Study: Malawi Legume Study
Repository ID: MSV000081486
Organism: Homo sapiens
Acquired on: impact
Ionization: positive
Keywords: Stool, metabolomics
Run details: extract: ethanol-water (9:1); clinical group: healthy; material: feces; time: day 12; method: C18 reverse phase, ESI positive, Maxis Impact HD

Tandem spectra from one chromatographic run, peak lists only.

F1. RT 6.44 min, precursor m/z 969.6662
(104.108 85)
(140.066 173)
(142.937 69)
(184.071 66)
(215.060 69)
(243.226 69)
(297.941 79)
(301.092 69)
(307.045 60)
(325.926 79)
(337.104 66)
(343.096 60)
(359.165 72)
(456.976 79)
(464.220 69)
(489.312 63)
(492.272 91)
(496.350 82)
(504.344 69)
(516.743 69)
(548.404 72)
(557.949 88)
(583.862 63)
(610.770 98)
(657.549 69)
(681.052 76)
(684.651 91)
(789.501 85)
(834.231 95)
(840.975 63)
(892.787 69)
(905.171 101)
(906.606 113)
(924.394 69)
(966.020 66)
(969.680 999)

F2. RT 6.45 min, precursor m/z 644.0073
(176.114 57)
(188.094 60)
(201.005 51)
(226.948 72)
(239.925 87)
(244.888 78)
(252.965 54)
(261.956 60)
(297.231 72)
(313.273 54)
(317.068 100)
(317.973 78)
(383.312 51)
(389.912 124)
(392.900 66)
(455.307 72)
(470.362 60)
(496.344 54)
(505.423 51)
(505.457 54)
(517.160 69)
(536.654 60)
(549.327 54)
(571.483 103)
(606.266 51)
(608.422 69)
(621.059 48)
(638.352 48)
(640.320 57)
(640.392 51)
(642.462 54)
(644.009 999)

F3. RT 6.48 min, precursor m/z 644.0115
(80.947 85)
(85.101 93)
(96.081 77)
(172.955 80)
(177.109 72)
(179.107 52)
(179.978 98)
(184.073 119)
(198.859 111)
(206.988 67)
(264.278 62)
(273.033 62)
(281.131 95)
(283.260 59)
(292.985 80)
(308.138 67)
(317.055 59)
(331.172 54)
(355.281 80)
(380.240 72)
(381.210 75)
(390.810 80)
(391.908 80)
(413.777 106)
(466.202 62)
(473.236 67)
(477.257 67)
(505.499 70)
(569.711 57)
(571.336 59)
(599.407 59)
(610.296 57)
(641.416 108)
(642.327 80)
(642.457 67)
(644.012 999)

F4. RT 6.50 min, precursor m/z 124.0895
(83.061 23)
(84.952 24)
(124.087 999)

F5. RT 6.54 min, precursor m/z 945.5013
(85.025 54)
(104.101 37)
(129.048 37)
(136.046 39)
(145.085 52)
(156.967 41)
(174.037 44)
(204.087 39)
(225.069 37)
(231.121 73)
(239.086 57)
(263.144 41)
(279.265 37)
(303.192 42)
(318.073 49)
(321.234 64)
(354.109 42)
(379.193 49)
(384.259 37)
(420.195 37)
(478.336 63)
(494.499 41)
(505.229 41)
(548.811 42)
(625.591 41)
(655.015 41)
(692.313 46)
(772.197 46)
(799.471 47)
(887.627 42)
(901.261 42)
(903.358 49)
(936.536 46)
(941.641 39)
(942.496 88)
(945.498 999)

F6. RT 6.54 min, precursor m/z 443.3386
(83.085 87)
(101.068 50)
(107.048 67)
(123.080 72)
(136.075 89)
(139.111 57)
(147.117 62)
(162.051 40)
(165.090 45)
(178.015 52)
(184.065 40)
(221.020 45)
(231.943 77)
(240.179 72)
(269.161 52)
(275.166 55)
(315.186 55)
(321.388 40)
(322.225 50)
(346.131 72)
(358.018 69)
(371.323 40)
(378.162 47)
(396.867 45)
(402.243 52)
(405.235 45)
(416.265 45)
(422.430 52)
(425.305 82)
(425.362 52)
(426.319 45)
(441.214 40)
(441.328 69)
(443.335 999)

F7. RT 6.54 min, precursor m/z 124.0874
(83.059 33)
(124.087 999)

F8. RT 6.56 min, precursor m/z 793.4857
(87.045 47)
(122.084 52)
(149.131 50)
(175.014 73)
(184.072 130)
(204.088 71)
(233.003 47)
(243.049 54)
(270.288 57)
(293.204 50)
(299.138 73)
(299.802 54)
(300.884 47)
(308.298 66)
(328.984 52)
(341.308 76)
(430.217 54)
(449.731 59)
(481.206 57)
(488.893 47)
(494.459 57)
(523.084 52)
(550.573 54)
(613.468 80)
(619.152 85)
(644.455 80)
(689.434 71)
(731.491 59)
(747.511 102)
(751.069 50)
(757.314 68)
(772.298 57)
(776.275 54)
(789.545 92)
(790.556 73)
(793.495 999)

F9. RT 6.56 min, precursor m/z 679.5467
(85.028 40)
(110.072 40)
(125.017 42)
(177.163 37)
(184.074 202)
(185.078 131)
(236.068 40)
(243.023 33)
(244.005 37)
(251.240 50)
(266.281 56)
(307.280 36)
(309.285 33)
(312.272 37)
(312.303 40)
(326.311 80)
(362.921 45)
(426.831 39)
(454.294 34)
(489.299 39)
(505.370 34)
(520.502 101)
(521.514 47)
(535.476 71)
(536.508 102)
(537.495 193)
(538.398 36)
(538.518 999)
(539.453 62)
(539.524 171)
(559.827 33)
(568.424 43)
(635.124 43)
(676.557 86)
(677.483 76)
(677.556 64)

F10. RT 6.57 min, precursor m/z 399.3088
(85.026 56)
(98.985 59)
(118.922 49)
(125.059 52)
(133.971 40)
(134.994 56)
(137.065 78)
(143.094 59)
(167.031 52)
(183.138 63)
(185.959 61)
(211.908 45)
(213.960 87)
(227.052 47)
(264.257 80)
(267.941 61)
(279.113 61)
(284.856 42)
(299.252 42)
(303.183 52)
(331.153 63)
(334.301 38)
(341.265 92)
(380.753 52)
(383.293 38)
(383.339 45)
(397.280 49)
(399.313 999)

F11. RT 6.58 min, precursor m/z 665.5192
(95.088 57)
(123.118 82)
(168.988 52)
(174.074 71)
(184.068 82)
(204.086 59)
(240.267 59)
(254.259 78)
(257.063 92)
(268.263 118)
(294.015 106)
(294.276 104)
(298.084 82)
(312.293 134)
(313.290 66)
(353.236 80)
(359.346 75)
(384.338 75)
(476.288 54)
(503.295 82)
(506.496 71)
(507.493 73)
(521.504 54)
(523.470 782)
(524.508 999)
(525.510 370)
(526.427 73)
(526.523 193)
(534.978 54)
(563.270 66)
(573.977 57)
(622.031 111)
(627.835 57)
(645.269 68)
(663.470 99)
(665.523 311)

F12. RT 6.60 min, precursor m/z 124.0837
(81.044 14)
(83.061 28)
(124.087 999)

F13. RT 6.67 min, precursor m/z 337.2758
(81.067 184)
(109.100 102)
(111.096 114)
(121.100 145)
(133.097 102)
(136.931 74)
(177.169 74)
(184.076 172)
(185.075 110)
(189.133 125)
(197.113 86)
(264.263 153)
(267.122 94)
(319.304 129)
(335.191 94)
(337.275 999)

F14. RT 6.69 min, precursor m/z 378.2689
(81.070 88)
(85.102 111)
(109.101 88)
(123.040 120)
(125.131 116)
(151.014 134)
(151.090 102)
(159.089 97)
(164.928 79)
(183.207 74)
(195.124 102)
(203.052 125)
(209.128 143)
(214.115 88)
(215.066 102)
(239.224 111)
(293.149 74)
(295.152 88)
(300.196 83)
(336.092 106)
(351.200 190)
(359.205 134)
(378.266 999)

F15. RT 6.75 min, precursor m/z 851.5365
(87.042 61)
(184.061 72)
(184.078 74)
(204.085 72)
(206.022 50)
(264.269 50)
(274.003 59)
(274.195 72)
(285.126 50)
(290.040 82)
(297.083 52)
(323.332 97)
(347.136 50)
(349.095 50)
(377.281 93)
(378.268 69)
(382.352 54)
(466.033 54)
(495.083 67)
(499.257 50)
(528.191 69)
(535.527 56)
(540.387 54)
(552.539 104)
(553.535 119)
(581.922 52)
(625.150 61)
(702.982 56)
(706.519 54)
(747.493 54)
(805.519 165)
(807.517 52)
(847.578 78)
(848.542 52)
(848.599 89)
(851.529 999)

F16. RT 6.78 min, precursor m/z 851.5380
(126.061 97)
(170.079 68)
(185.105 111)
(220.040 185)
(221.983 65)
(240.001 120)
(304.083 222)
(310.067 94)
(358.046 68)
(383.243 108)
(491.118 71)
(494.234 74)
(534.514 71)
(542.826 65)
(552.533 174)
(553.543 74)
(608.010 65)
(611.288 94)
(638.956 88)
(645.019 68)
(645.254 68)
(653.561 65)
(669.287 80)
(685.662 65)
(708.566 83)
(720.496 65)
(747.514 117)
(805.544 140)
(806.547 88)
(813.212 83)
(830.075 68)
(847.579 157)
(847.984 71)
(848.532 122)
(848.589 157)
(851.532 999)

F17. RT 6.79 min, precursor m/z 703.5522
(125.002 62)
(166.066 24)
(184.073 999)
(185.076 150)
(215.029 21)
(286.063 21)
(349.291 22)
(391.200 27)
(430.907 33)
(557.261 21)
(561.459 30)
(564.449 23)
(644.016 37)
(648.513 23)
(671.527 20)
(685.564 38)
(697.539 23)
(701.536 106)

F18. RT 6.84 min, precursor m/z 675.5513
(95.081 62)
(104.108 34)
(125.001 75)
(140.069 33)
(142.019 31)
(147.116 28)
(153.072 32)
(184.073 999)
(185.077 125)
(220.049 52)
(237.034 33)
(239.243 34)
(251.967 32)
(254.289 49)
(266.280 81)
(274.043 33)
(274.135 37)
(284.270 34)
(311.260 28)
(326.304 68)
(358.207 35)
(365.093 29)
(495.975 31)
(518.513 37)
(536.449 36)
(536.501 113)
(537.484 169)
(538.451 71)
(538.521 444)
(539.525 156)
(557.046 31)
(616.415 33)
(617.532 31)
(633.145 35)
(672.453 60)
(672.641 31)

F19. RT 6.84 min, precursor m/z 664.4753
(136.065 41)
(181.120 35)
(184.073 68)
(198.040 41)
(207.103 35)
(239.076 32)
(243.031 44)
(248.254 49)
(264.271 37)
(294.283 46)
(296.234 35)
(299.225 32)
(299.276 74)
(299.302 47)
(312.283 77)
(337.107 66)
(381.837 43)
(385.732 53)
(388.424 49)
(466.345 53)
(505.525 40)
(506.430 34)
(506.481 81)
(519.255 100)
(522.403 38)
(522.489 147)
(522.527 149)
(523.346 51)
(523.471 555)
(523.537 115)
(524.449 94)
(524.501 999)
(525.424 47)
(525.502 313)
(526.529 34)
(616.205 37)

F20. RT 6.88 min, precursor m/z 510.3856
(97.103 62)
(100.073 64)
(104.046 49)
(104.109 51)
(123.116 68)
(134.103 49)
(142.026 999)
(145.101 77)
(147.119 174)
(161.134 81)
(173.019 98)
(195.002 106)
(215.177 89)
(229.148 72)
(243.208 53)
(271.250 72)
(275.137 74)
(276.155 57)
(306.006 49)
(313.270 125)
(320.327 51)
(325.265 94)
(334.967 55)
(337.264 74)
(339.295 72)
(363.992 60)
(369.352 453)
(370.356 157)
(381.238 60)
(404.263 81)
(420.009 74)
(462.174 60)
(483.302 55)
(507.275 102)
(508.262 51)
(508.370 145)

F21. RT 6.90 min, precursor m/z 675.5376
(125.002 47)
(179.870 27)
(184.074 999)
(185.076 52)
(269.246 23)
(418.996 21)
(454.294 22)
(465.234 23)
(535.464 37)
(536.508 80)
(537.483 113)
(538.518 285)
(539.413 21)
(539.478 25)
(539.520 94)
(622.962 25)
(672.427 23)
(672.469 31)
(673.378 21)
(675.544 167)

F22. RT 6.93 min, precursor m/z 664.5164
(87.044 58)
(124.004 56)
(164.010 42)
(176.996 42)
(202.052 70)
(225.220 77)
(226.225 56)
(231.870 42)
(240.269 70)
(252.277 49)
(270.273 55)
(273.016 47)
(283.302 51)
(296.282 42)
(308.281 56)
(343.300 47)
(386.849 60)
(489.307 42)
(506.315 46)
(506.492 139)
(508.502 62)
(521.465 130)
(521.525 44)
(522.481 178)
(522.527 116)
(523.404 51)
(523.474 543)
(523.533 120)
(524.505 999)
(524.602 42)
(525.399 74)
(525.477 179)
(525.509 331)
(526.367 49)
(661.411 46)
(661.474 53)

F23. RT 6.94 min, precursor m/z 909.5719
(107.086 60)
(117.092 93)
(133.087 53)
(173.076 50)
(198.080 48)
(225.004 96)
(226.115 81)
(226.944 55)
(228.271 91)
(264.052 63)
(281.171 75)
(309.078 55)
(317.062 55)
(394.299 73)
(482.107 50)
(488.269 58)
(494.486 70)
(508.908 60)
(518.220 60)
(592.381 50)
(647.387 53)
(693.210 60)
(729.580 53)
(739.305 86)
(767.502 75)
(786.345 68)
(814.618 73)
(817.575 65)
(863.577 75)
(885.055 75)
(888.614 50)
(890.459 93)
(906.569 60)
(906.622 174)
(906.700 53)
(909.568 999)

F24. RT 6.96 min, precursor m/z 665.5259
(82.075 47)
(85.100 52)
(95.084 81)
(99.115 50)
(105.119 61)
(109.103 54)
(139.112 52)
(163.005 54)
(225.219 97)
(237.034 47)
(266.292 57)
(283.283 61)
(284.301 47)
(287.101 86)
(312.285 97)
(322.320 47)
(337.100 52)
(353.173 57)
(363.259 59)
(437.246 48)
(489.314 55)
(506.502 179)
(508.502 64)
(521.262 47)
(522.467 82)
(522.493 93)
(523.477 516)
(524.416 57)
(524.501 999)
(524.692 50)
(525.501 285)
(526.477 120)
(601.361 57)
(647.439 50)
(663.522 57)
(665.526 184)

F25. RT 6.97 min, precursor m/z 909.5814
(87.048 113)
(159.132 32)
(168.038 39)
(182.094 34)
(184.047 34)
(239.997 32)
(258.108 32)
(306.120 25)
(317.071 37)
(331.192 45)
(337.102 55)
(407.978 34)
(509.513 34)
(510.452 35)
(552.533 31)
(562.298 41)
(599.221 32)
(675.288 44)
(703.415 31)
(705.434 52)
(729.165 30)
(766.275 28)
(793.969 27)
(808.321 28)
(817.561 30)
(835.591 31)
(838.628 46)
(857.220 34)
(863.573 93)
(864.582 35)
(893.635 31)
(900.862 28)
(905.609 42)
(906.640 28)
(907.671 32)
(909.574 999)

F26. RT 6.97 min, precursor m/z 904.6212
(87.044 878)
(113.060 165)
(153.934 174)
(185.982 209)
(228.009 156)
(255.057 226)
(255.901 295)
(267.129 156)
(280.297 174)
(286.986 252)
(305.017 165)
(366.091 200)
(366.961 174)
(387.952 174)
(406.222 209)
(484.871 174)
(499.712 252)
(500.313 156)
(555.172 165)
(555.348 200)
(569.918 200)
(593.008 165)
(622.144 191)
(626.447 209)
(644.962 243)
(646.013 174)
(694.469 217)
(705.372 165)
(723.202 156)
(737.454 226)
(762.482 156)
(813.630 191)
(863.576 217)
(864.567 339)
(900.622 165)
(904.616 999)

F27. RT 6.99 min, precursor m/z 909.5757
(80.948 50)
(87.071 50)
(123.078 52)
(164.923 59)
(183.126 102)
(191.015 69)
(262.029 52)
(266.180 76)
(277.230 57)
(313.120 55)
(317.064 95)
(351.959 71)
(360.405 55)
(391.704 78)
(412.335 78)
(415.228 57)
(471.312 52)
(483.577 55)
(484.346 55)
(495.259 52)
(569.155 64)
(602.399 52)
(609.089 52)
(668.112 52)
(693.497 59)
(708.441 59)
(709.467 52)
(805.515 62)
(863.573 126)
(864.230 55)
(864.575 93)
(865.583 71)
(905.610 128)
(906.620 107)
(907.546 95)
(909.580 999)

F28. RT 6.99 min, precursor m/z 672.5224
(89.059 29)
(123.079 33)
(125.002 40)
(135.105 30)
(147.057 37)
(164.008 39)
(177.114 37)
(184.031 23)
(184.073 999)
(185.070 30)
(204.088 44)
(207.136 41)
(213.061 23)
(220.039 57)
(251.927 21)
(252.097 25)
(253.097 21)
(278.935 21)
(282.272 27)
(282.295 22)
(286.066 31)
(292.267 27)
(294.276 26)
(336.932 24)
(393.091 33)
(487.252 22)
(506.504 25)
(537.470 23)
(625.797 30)
(627.463 29)
(630.427 30)
(669.334 23)
(669.801 22)
(670.255 26)
(670.316 22)
(672.525 103)

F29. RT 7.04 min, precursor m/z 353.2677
(77.006 43)
(87.977 37)
(90.057 80)
(95.018 75)
(107.045 36)
(111.117 49)
(147.088 43)
(147.116 54)
(181.185 31)
(184.074 169)
(186.075 39)
(195.127 49)
(209.078 41)
(211.045 49)
(215.991 29)
(230.145 83)
(234.186 53)
(250.257 36)
(264.269 82)
(272.169 51)
(291.029 46)
(293.136 29)
(299.039 27)
(303.009 27)
(310.317 49)
(327.859 46)
(330.678 32)
(331.208 60)
(331.294 61)
(334.130 53)
(344.666 54)
(349.324 43)
(351.170 37)
(353.267 999)

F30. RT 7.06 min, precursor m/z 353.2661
(82.072 67)
(95.012 78)
(120.079 78)
(122.064 46)
(139.077 62)
(141.152 59)
(143.094 54)
(148.086 57)
(161.134 57)
(172.091 54)
(184.077 273)
(190.100 43)
(214.839 76)
(218.935 73)
(241.190 73)
(241.245 62)
(257.290 81)
(264.265 54)
(286.710 65)
(294.735 81)
(312.905 49)
(313.239 57)
(326.064 65)
(326.912 49)
(331.297 149)
(338.338 192)
(351.130 59)
(351.173 78)
(351.224 49)
(353.269 999)

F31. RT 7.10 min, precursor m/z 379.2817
(115.043 39)
(128.071 51)
(133.088 47)
(149.006 41)
(157.131 51)
(162.111 45)
(175.029 35)
(191.064 75)
(225.113 55)
(227.922 53)
(320.130 49)
(321.146 65)
(335.186 67)
(347.018 37)
(359.257 41)
(377.160 37)
(377.189 43)
(377.282 69)
(377.327 97)
(379.280 999)

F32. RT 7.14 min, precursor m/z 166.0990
(84.047 91)
(84.078 81)
(107.064 70)
(121.064 40)
(124.087 977)
(125.864 43)
(148.091 68)
(166.097 999)

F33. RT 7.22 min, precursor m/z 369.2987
(95.086 75)
(98.982 43)
(103.085 61)
(113.039 56)
(131.966 63)
(144.082 47)
(148.087 47)
(158.946 77)
(169.008 45)
(175.132 45)
(184.069 56)
(196.977 36)
(200.948 50)
(205.087 61)
(287.255 36)
(308.231 36)
(309.326 41)
(324.329 47)
(329.024 66)
(335.219 43)
(349.176 38)
(354.073 45)
(355.954 56)
(367.109 68)
(369.297 999)

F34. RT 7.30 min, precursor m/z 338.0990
(95.085 124)
(109.101 226)
(184.074 999)
(184.124 124)
(228.237 182)
(236.238 204)
(239.015 212)
(254.283 131)
(255.110 139)
(264.264 328)
(265.258 146)
(321.170 131)
(322.142 212)
(336.189 328)

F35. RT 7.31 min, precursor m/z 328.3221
(99.044 37)
(127.146 39)
(162.115 90)
(175.032 30)
(184.074 57)
(203.092 42)
(203.989 33)
(207.133 54)
(264.274 81)
(267.122 33)
(288.288 27)
(288.967 43)
(304.937 36)
(311.295 143)
(311.771 34)
(328.321 999)

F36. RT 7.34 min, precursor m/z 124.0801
(83.059 999)
(84.045 187)
(84.066 216)
(95.088 180)

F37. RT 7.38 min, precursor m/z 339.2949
(81.068 32)
(86.098 141)
(96.084 38)
(131.063 50)
(133.098 46)
(141.160 59)
(163.078 34)
(184.075 299)
(185.081 63)
(203.082 44)
(214.104 36)
(217.964 44)
(228.235 40)
(256.266 71)
(264.233 42)
(264.268 111)
(297.192 50)
(322.251 36)
(323.165 38)
(324.283 42)
(336.876 63)
(336.941 61)
(337.104 999)
(337.281 38)
(339.291 79)

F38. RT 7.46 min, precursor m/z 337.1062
(81.060 15)
(85.063 15)
(85.100 17)
(157.089 13)
(167.089 15)
(184.073 131)
(184.098 14)
(202.871 22)
(234.151 18)
(236.237 21)
(264.273 33)
(274.106 13)
(291.193 18)
(303.317 17)
(320.181 16)
(329.177 25)
(331.202 15)
(335.106 14)
(335.178 12)
(337.105 999)

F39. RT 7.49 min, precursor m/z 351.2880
(123.041 27)
(137.061 35)
(153.101 47)
(184.072 142)
(216.922 40)
(239.237 27)
(264.266 64)
(269.126 57)
(278.104 44)
(278.147 27)
(315.115 27)
(317.162 54)
(321.846 29)
(331.276 35)
(331.303 30)
(334.326 46)
(349.174 30)
(349.202 73)
(351.287 999)

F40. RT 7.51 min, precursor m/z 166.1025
(84.048 61)
(107.062 128)
(124.087 999)
(125.078 176)
(135.024 65)
(148.086 133)
(150.068 43)
(151.009 46)
